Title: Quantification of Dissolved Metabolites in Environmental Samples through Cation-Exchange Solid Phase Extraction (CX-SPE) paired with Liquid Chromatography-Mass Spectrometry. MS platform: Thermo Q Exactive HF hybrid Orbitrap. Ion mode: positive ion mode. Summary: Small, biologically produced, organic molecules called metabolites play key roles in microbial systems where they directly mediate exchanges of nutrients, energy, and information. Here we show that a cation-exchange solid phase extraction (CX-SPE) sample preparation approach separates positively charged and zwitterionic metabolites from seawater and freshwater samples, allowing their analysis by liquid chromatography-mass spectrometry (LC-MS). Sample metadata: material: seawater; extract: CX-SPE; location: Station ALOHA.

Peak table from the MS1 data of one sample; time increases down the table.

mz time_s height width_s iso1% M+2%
340.260 128 1.1e5 12 - -
288.196 128 8.7e4 12 - -
274.213 128 8.4e4 6 - -
134.071 128 8.0e4 9 - -
201.095 128 4.4e4 5 - -
144.077 128 4.2e4 15 - -
282.031 128 3.7e4 16 - -
442.058 129 1.1e5 7 - -
177.112 129 9.0e4 6 - -
143.118 129 8.4e4 8 - -
411.177 129 7.8e4 13 - -
334.202 129 6.1e4 8 - -
163.087 129 5.9e4 19 - -
492.324 129 5.0e4 24 - -
217.105 129 5.0e4 4 - -
256.191 129 4.7e4 10 - -
353.207 129 4.2e4 6 - -
445.383 129 4.1e4 12 - -
277.199 129 3.6e4 11 - -
298.176 129 3.5e4 8 - -
97.065 129 7.8e4 14 - -
134.060 129 6.6e4 8 - -
150.103 129 4.3e4 18 - -
81.071 129 3.9e4 8 - -
396.169 129 3.4e4 11 - -
353.124 130 1.0e5 15 - -
271.997 130 9.5e4 6 - -
104.037 130 7.1e4 574 - -
123.056 130 5.2e4 9 - -
442.275 130 4.8e4 17 - -
172.153 130 3.5e4 8 - -
302.244 130 3.4e4 6 - -
122.060 132 7.1e4 9 - -
397.974 132 4.8e4 24 - -
246.243 132 3.5e4 11 - -
239.016 132 1.0e5 5 - -
155.118 132 9.4e4 10 - -
143.073 132 7.2e4 8 - -
161.071 132 6.1e4 8 - -
202.050 132 5.7e4 4 - -
225.160 132 4.6e4 6 - -
129.103 133 1.0e5 8 - -
260.128 133 9.9e4 11 - -
98.985 133 4.2e4 25 - -
222.076 134 1.2e5 8 - -
300.265 134 9.1e4 5 - -
228.173 134 7.9e4 5 - -
169.086 134 6.9e4 4 - -
120.081 134 6.5e4 14 - -
284.197 134 6.4e4 13 - -
265.155 134 5.5e4 8 - -
238.144 135 1.4e5 41 - -
278.139 135 1.3e5 5 - -
169.097 135 1.3e5 6 - -
226.144 135 1.3e5 6 - -
181.097 135 1.3e5 8 - -
132.102 135 1.3e5 8 - -
268.155 135 1.2e5 7 - -
234.113 135 1.2e5 10 - -
195.113 135 1.2e5 6 - -
228.160 135 1.2e5 5 - -
164.071 135 1.2e5 6 - -
264.123 135 1.2e5 5 - -
248.128 135 1.1e5 5 - -
184.097 135 1.1e5 11 - -
226.108 135 1.1e5 5 - -
250.107 135 1.1e5 8 - -
254.139 135 1.1e5 5 - -
242.176 135 1.0e5 5 - -
242.139 135 1.0e5 9 - -
217.107 135 1.0e5 6 - -
167.082 135 9.7e4 6 - -
270.170 135 9.5e4 5 - -
280.155 135 9.5e4 5 - -
236.092 135 9.4e4 5 - -
170.081 135 9.4e4 6 - -
294.134 135 9.4e4 7 - -
190.086 135 8.7e4 5 - -
98.097 135 8.4e4 17 - -
150.092 135 8.3e4 8 - -
209.129 135 8.2e4 8 - -
316.197 135 8.2e4 5 - -
223.145 135 8.1e4 10 - -
225.123 135 8.1e4 9 - -
303.203 135 8.0e4 4 - -
262.108 135 7.9e4 6 - -
276.123 135 7.8e4 5 - -
137.071 135 7.8e4 12 - -
141.102 135 7.8e4 5 - -
311.197 135 7.6e4 4 - -
244.100 135 7.6e4 5 - -
280.120 135 7.4e4 11 - -
296.150 135 7.4e4 10 - -
235.108 135 7.3e4 5 - -
265.119 135 7.2e4 4 - -
256.155 135 6.9e4 11 - -
138.103 135 6.9e4 28 - -
193.096 135 6.8e4 28 - -
243.134 135 6.7e4 6 - -
189.055 135 6.7e4 7 - -
232.119 135 6.7e4 17 - -
251.139 135 6.5e4 14 - -
263.139 135 6.4e4 8 - -
267.134 135 6.4e4 5 - -
248.092 135 6.4e4 8 - -
255.134 135 6.4e4 4 - -
192.066 135 6.4e4 8 - -
149.071 135 6.3e4 9 - -
308.150 135 6.3e4 6 - -
140.071 135 6.1e4 11 - -
253.119 135 6.1e4 7 - -
469.339 135 6.1e4 6 - -
219.113 135 6.0e4 18 - -
93.070 135 6.0e4 25 - -
204.123 135 5.9e4 5 - -
204.066 135 5.8e4 9 - -
148.087 135 5.8e4 44 - -
274.108 135 5.8e4 8 - -
185.129 135 5.7e4 16 - -
320.149 135 5.7e4 4 - -
322.165 135 5.7e4 9 - -
150.055 135 5.5e4 6 - -
308.186 135 5.2e4 10 - -
290.207 135 5.2e4 4 - -
293.150 135 5.2e4 5 - -
310.165 135 5.2e4 5 - -
279.134 135 5.2e4 6 - -
207.113 135 5.0e4 6 - -
221.129 135 4.8e4 6 - -
155.082 135 4.7e4 23 - -
109.065 135 4.5e4 8 - -
234.149 135 4.4e4 4 - -
306.134 135 4.4e4 8 - -
149.082 135 4.4e4 38 - -
202.108 135 4.3e4 8 - -
167.118 135 4.3e4 15 - -
266.139 136 1.4e5 5 - -
223.108 136 1.4e5 6 - -
182.081 136 1.4e5 6 - -
282.170 136 1.3e5 6 - -
88.040 136 1.3e5 4 - -
237.123 136 1.1e5 5 - -
183.113 136 9.4e4 14 - -
249.124 136 9.3e4 6 - -
281.150 136 8.8e4 8 - -
232.155 136 8.2e4 5 - -
244.155 136 7.8e4 6 - -
205.097 136 7.6e4 5 - -
371.265 136 7.2e4 4 - -
211.108 136 7.1e4 6 - -
179.082 136 7.0e4 6 - -
153.066 136 6.6e4 6 - -
83.050 136 6.5e4 4 - -
106.066 136 6.1e4 7 - -
121.029 136 5.9e4 5 - -
209.093 136 5.9e4 6 - -
292.118 136 5.9e4 6 - -
247.167 136 5.8e4 4 - -
95.050 136 5.8e4 9 - -
284.150 136 5.8e4 9 - -
157.097 136 5.7e4 36 - -
190.108 136 5.2e4 13 - -
197.092 136 5.1e4 6 - -
244.118 136 4.8e4 6 - -
195.077 136 4.4e4 7 - -
163.098 137 9.8e4 6 - -
298.186 137 8.0e4 6 - -
190.050 137 7.8e4 339 - -
394.189 137 6.9e4 7 - -
142.098 137 6.0e4 12 - -
270.155 138 1.3e5 4 - -
233.186 138 1.1e5 5 - -
198.124 138 9.7e4 24 - -
124.112 138 9.4e4 9 - -
192.096 138 6.2e4 7 - -
315.191 138 4.3e4 8 - -
422.185 139 9.7e4 36 - -
316.064 139 6.8e4 11 - -
230.248 139 6.2e4 56 - -
438.180 139 4.6e4 17 - -
382.201 139 3.3e4 29 - -
272.144 140 7.2e4 44 - -
229.118 140 7.1e4 28 - -
506.206 140 5.0e4 16 - -
445.667 140 4.6e4 27 - -
84.081 140 3.8e4 75 - -
139.075 140 3.0e4 7 - -
385.197 140 2.8e4 22 - -
113.060 140 2.6e4 30 - -
91.095 141 3.5e4 60 - -
252.138 141 3.1e4 31 - -
120.056 141 2.6e4 9 - -
168.138 141 2.3e4 9 - -
167.093 141 2.3e4 8 - -
120.066 142 3.0e4 41 - -
96.058 142 2.6e4 85 - -
245.113 143 3.2e4 22 - -
167.154 143 1.7e4 8 - -
88.051 144 2.5e4 159 - -
86.097 144 2.2e4 39 - -
